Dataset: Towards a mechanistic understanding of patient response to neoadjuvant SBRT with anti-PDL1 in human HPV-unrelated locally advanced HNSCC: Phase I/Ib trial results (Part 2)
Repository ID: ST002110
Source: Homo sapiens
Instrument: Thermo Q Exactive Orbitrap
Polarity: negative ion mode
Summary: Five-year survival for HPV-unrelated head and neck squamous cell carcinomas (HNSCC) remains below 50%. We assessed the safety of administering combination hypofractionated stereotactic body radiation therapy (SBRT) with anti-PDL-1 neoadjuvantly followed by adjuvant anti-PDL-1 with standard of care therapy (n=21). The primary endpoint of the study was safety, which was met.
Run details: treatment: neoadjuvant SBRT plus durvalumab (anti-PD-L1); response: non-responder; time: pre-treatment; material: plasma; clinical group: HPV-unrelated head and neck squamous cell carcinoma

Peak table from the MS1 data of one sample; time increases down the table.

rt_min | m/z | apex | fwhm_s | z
3.40 | 131.023 | 2.3e4 | 6 | -
3.40 | 100.003 | 2.3e4 | 9 | -
3.41 | 150.030 | 1.5e5 | 48 | -
3.41 | 123.019 | 1.3e5 | 46 | -
3.41 | 202.036 | 9.7e4 | 43 | -
3.41 | 201.052 | 7.4e4 | 44 | -
3.41 | 206.046 | 7.0e4 | 43 | -
3.41 | 142.022 | 7.0e4 | 36 | -
3.41 | 223.037 | 7.0e4 | 43 | -
3.41 | 204.052 | 6.7e4 | 39 | -
3.41 | 160.033 | 5.4e4 | 32 | -
3.41 | 184.050 | 4.4e4 | 44 | -
3.41 | 173.009 | 4.0e4 | 30 | -
3.41 | 185.070 | 3.9e4 | 38 | -
3.41 | 164.033 | 3.9e4 | 43 | -
3.41 | 133.022 | 3.5e4 | 42 | -
3.41 | 117.032 | 3.4e4 | 41 | -
3.41 | 189.028 | 3.2e4 | 41 | -
3.41 | 196.038 | 3.0e4 | 36 | -
3.41 | 230.068 | 2.7e4 | 27 | -
3.41 | 243.099 | 2.6e4 | 10 | -
3.41 | 228.063 | 2.3e4 | 13 | -
3.41 | 236.032 | 2.0e4 | 2 | -
3.41 | 199.080 | 2.0e4 | 4 | -
3.41 | 234.053 | 7.2e4 | 39 | -
3.41 | 133.027 | 6.5e4 | 47 | -
3.41 | 159.041 | 4.1e4 | 38 | -
3.41 | 143.047 | 3.3e4 | 41 | -
3.41 | 147.006 | 3.2e4 | 42 | -
3.41 | 214.060 | 2.2e4 | 5 | -
3.42 | 169.038 | 1.7e5 | 43 | -
3.42 | 158.059 | 6.7e4 | 35 | -
3.42 | 144.039 | 6.5e4 | 41 | -
3.42 | 156.038 | 4.5e4 | 43 | -
3.42 | 157.038 | 4.4e4 | 42 | -
3.42 | 246.053 | 3.7e4 | 32 | -
3.42 | 236.057 | 3.1e4 | 31 | -
3.42 | 199.044 | 2.0e4 | 2 | -
3.43 | 182.010 | 5.1e4 | 34 | -
3.43 | 197.033 | 4.3e4 | 43 | -
3.43 | 117.044 | 3.5e4 | 45 | -
3.43 | 195.054 | 3.2e4 | 36 | -
3.43 | 247.073 | 2.8e4 | 35 | -
3.43 | 188.045 | 2.6e4 | 2 | -
3.43 | 276.064 | 2.1e4 | 5 | -
3.43 | 200.021 | 5.2e4 | 40 | -
3.43 | 174.049 | 2.8e4 | 10 | -
3.44 | 157.027 | 4.4e4 | 8 | -
3.44 | 220.062 | 4.2e4 | 39 | -
3.44 | 268.059 | 3.0e4 | 10 | -
3.44 | 189.060 | 2.8e4 | 3 | -
3.44 | 180.018 | 2.8e4 | 9 | -
3.44 | 279.075 | 2.4e4 | 8 | -
3.44 | 231.042 | 2.4e4 | 2 | -
3.44 | 186.030 | 2.2e4 | 8 | -
3.44 | 120.032 | 2.2e4 | 5 | -
3.44 | 205.026 | 2.1e4 | 17 | -
3.44 | 160.910 | 2.2e4 | 9 | -
3.45 | 115.029 | 6.7e4 | 44 | -
3.45 | 127.016 | 3.3e4 | 9 | -
3.45 | 198.065 | 2.6e4 | 18 | -
3.45 | 222.065 | 2.2e4 | 3 | -
3.45 | 197.070 | 2.2e4 | 11 | -
3.45 | 239.032 | 2.1e4 | 3 | -
3.45 | 113.034 | 2.0e4 | 2 | -
3.45 | 182.023 | 2.0e4 | 4 | -
3.46 | 155.023 | 1.3e5 | 43 | -
3.46 | 129.032 | 1.2e5 | 43 | -
3.46 | 171.054 | 7.1e4 | 43 | -
3.46 | 183.050 | 4.6e4 | 35 | -
3.46 | 210.065 | 3.5e4 | 42 | -
3.46 | 193.039 | 3.2e4 | 32 | -
3.46 | 253.048 | 3.0e4 | 5 | -
3.46 | 174.017 | 2.8e4 | 28 | -
3.46 | 149.082 | 2.8e4 | 16 | -
3.46 | 88.005 | 2.7e4 | 10 | -
3.46 | 147.049 | 2.4e4 | 7 | -
3.46 | 174.005 | 2.0e4 | 4 | -
3.47 | 132.043 | 3.9e4 | 43 | -
3.47 | 135.042 | 3.5e4 | 39 | -
3.47 | 261.064 | 3.5e4 | 42 | -
3.47 | 147.043 | 3.3e4 | 34 | -
3.47 | 243.100 | 2.5e4 | 2 | -
3.47 | 223.049 | 1.9e4 | 3 | -
3.48 | 162.053 | 2.6e4 | 25 | -
3.48 | 273.064 | 1.9e4 | 3 | -
3.48 | 533.406 | 1.3e5 | 14 | 1
3.48 | 365.264 | 1.1e5 | 9 | -
3.48 | 121.028 | 6.7e4 | 6 | -
3.48 | 367.261 | 3.9e4 | 16 | -
3.48 | 311.168 | 3.9e4 | 31 | -
3.48 | 391.305 | 3.5e4 | 6 | -
3.48 | 265.148 | 3.0e4 | 7 | -
3.48 | 391.316 | 2.5e4 | 4 | -
3.48 | 281.248 | 2.3e4 | 4 | -
3.49 | 180.030 | 1.5e5 | 43 | -
3.49 | 157.034 | 4.8e4 | 40 | -
3.49 | 156.007 | 4.6e4 | 41 | -
3.49 | 103.013 | 4.1e4 | 15 | -
3.49 | 232.037 | 4.1e4 | 22 | -
3.49 | 235.037 | 3.4e4 | 38 | -
3.49 | 162.017 | 3.1e4 | 13 | -
3.49 | 194.021 | 3.0e4 | 23 | -
3.49 | 198.029 | 2.5e4 | 32 | -
3.49 | 181.015 | 2.5e4 | 11 | -
3.49 | 231.042 | 2.3e4 | 3 | -
3.50 | 583.256 | 1.7e5 | 3 | 1
3.51 | 149.022 | 3.6e4 | 45 | -
3.51 | 249.064 | 3.1e4 | 43 | -
3.51 | 197.070 | 2.3e4 | 2 | -
3.51 | 164.057 | 2.2e4 | 4 | -
3.51 | 104.000 | 1.9e4 | 2 | -
3.52 | 199.049 | 3.4e4 | 32 | -
3.52 | 211.062 | 3.2e4 | 34 | -
3.52 | 185.009 | 2.9e4 | 32 | -
3.52 | 247.048 | 2.9e4 | 19 | -
3.52 | 173.070 | 2.5e4 | 7 | -
3.52 | 173.029 | 2.2e4 | 3 | -
3.53 | 179.056 | 4.4e4 | 36 | -
3.53 | 208.026 | 4.2e4 | 35 | -
3.53 | 250.048 | 3.9e4 | 32 | -
3.53 | 178.049 | 2.8e4 | 42 | -
3.53 | 255.063 | 2.5e4 | 32 | -
3.53 | 226.060 | 2.3e4 | 8 | -
3.53 | 171.041 | 1.2e5 | 43 | -
3.53 | 168.043 | 6.9e4 | 40 | -
3.53 | 187.049 | 6.3e4 | 43 | -
3.53 | 199.025 | 3.8e4 | 29 | -
3.53 | 143.024 | 3.5e4 | 39 | -
3.53 | 169.034 | 3.4e4 | 39 | -
3.53 | 325.184 | 3.3e4 | 31 | -
3.53 | 143.018 | 3.1e4 | 39 | -
3.53 | 231.063 | 2.9e4 | 45 | -
3.53 | 209.046 | 2.9e4 | 16 | -
3.53 | 228.063 | 2.8e4 | 4 | -
3.53 | 174.053 | 2.6e4 | 37 | -
3.53 | 278.079 | 2.5e4 | 18 | -
3.53 | 237.064 | 2.5e4 | 4 | -
3.53 | 214.060 | 2.4e4 | 3 | -
3.53 | 236.032 | 2.2e4 | 5 | -
3.53 | 203.068 | 2.1e4 | 4 | -
3.54 | 199.036 | 1.3e5 | 47 | -
3.54 | 146.071 | 1.2e5 | 49 | -
3.54 | 185.082 | 8.0e4 | 25 | -
3.54 | 252.064 | 6.3e4 | 43 | -
3.54 | 187.036 | 6.2e4 | 45 | -
3.54 | 262.084 | 4.5e4 | 26 | -
3.54 | 216.088 | 3.9e4 | 25 | -
3.54 | 249.089 | 3.5e4 | 14 | -
3.54 | 251.105 | 3.5e4 | 16 | -
3.54 | 277.095 | 3.4e4 | 8 | -
3.54 | 224.032 | 3.1e4 | 12 | -
3.54 | 211.073 | 1.9e5 | 43 | -
3.54 | 225.089 | 1.7e5 | 39 | -
3.54 | 175.061 | 1.6e5 | 44 | -
3.54 | 199.073 | 1.5e5 | 36 | -
3.54 | 223.073 | 1.4e5 | 43 | -
3.54 | 175.025 | 1.4e5 | 43 | -
3.54 | 207.042 | 1.4e5 | 35 | -
3.54 | 221.057 | 1.3e5 | 43 | -
3.54 | 237.089 | 1.2e5 | 15 | -
3.54 | 225.052 | 1.2e5 | 40 | -
3.54 | 160.050 | 1.2e5 | 43 | -
3.54 | 183.067 | 1.2e5 | 37 | -
3.54 | 187.062 | 1.2e5 | 48 | -
3.54 | 156.055 | 1.2e5 | 43 | -
3.54 | 174.077 | 1.0e5 | 39 | -
3.54 | 200.093 | 1.0e5 | 39 | -
3.54 | 202.073 | 9.9e4 | 39 | -
3.54 | 208.062 | 9.7e4 | 43 | -
3.54 | 252.100 | 9.7e4 | 15 | -
3.54 | 133.039 | 9.5e4 | 44 | -
3.54 | 196.026 | 9.3e4 | 31 | -
3.54 | 211.037 | 9.2e4 | 43 | -
3.54 | 138.066 | 9.1e4 | 25 | -
3.54 | 239.068 | 8.9e4 | 32 | -
3.54 | 197.046 | 8.1e4 | 39 | -
3.54 | 188.093 | 7.7e4 | 25 | -
3.54 | 148.061 | 7.5e4 | 39 | -
3.54 | 187.073 | 7.5e4 | 39 | -
3.54 | 156.019 | 7.1e4 | 14 | -
3.54 | 248.069 | 7.0e4 | 35 | -
3.54 | 185.033 | 6.6e4 | 43 | -
3.54 | 205.072 | 6.5e4 | 25 | -
3.54 | 187.025 | 6.3e4 | 47 | -
3.54 | 84.008 | 6.2e4 | 43 | -
3.54 | 241.084 | 6.1e4 | 20 | -
3.54 | 227.104 | 6.0e4 | 15 | -
3.54 | 189.077 | 6.0e4 | 39 | -
3.54 | 214.036 | 5.8e4 | 43 | -
3.54 | 264.100 | 5.7e4 | 22 | -
3.54 | 158.071 | 5.6e4 | 24 | -
3.54 | 173.057 | 5.5e4 | 43 | -
3.54 | 188.020 | 5.5e4 | 43 | -
3.54 | 190.072 | 5.4e4 | 16 | -
3.54 | 199.062 | 5.3e4 | 43 | -
3.54 | 233.058 | 5.3e4 | 32 | -
3.54 | 201.088 | 5.2e4 | 25 | -
3.54 | 224.093 | 5.0e4 | 8 | -
3.54 | 212.068 | 4.6e4 | 41 | -
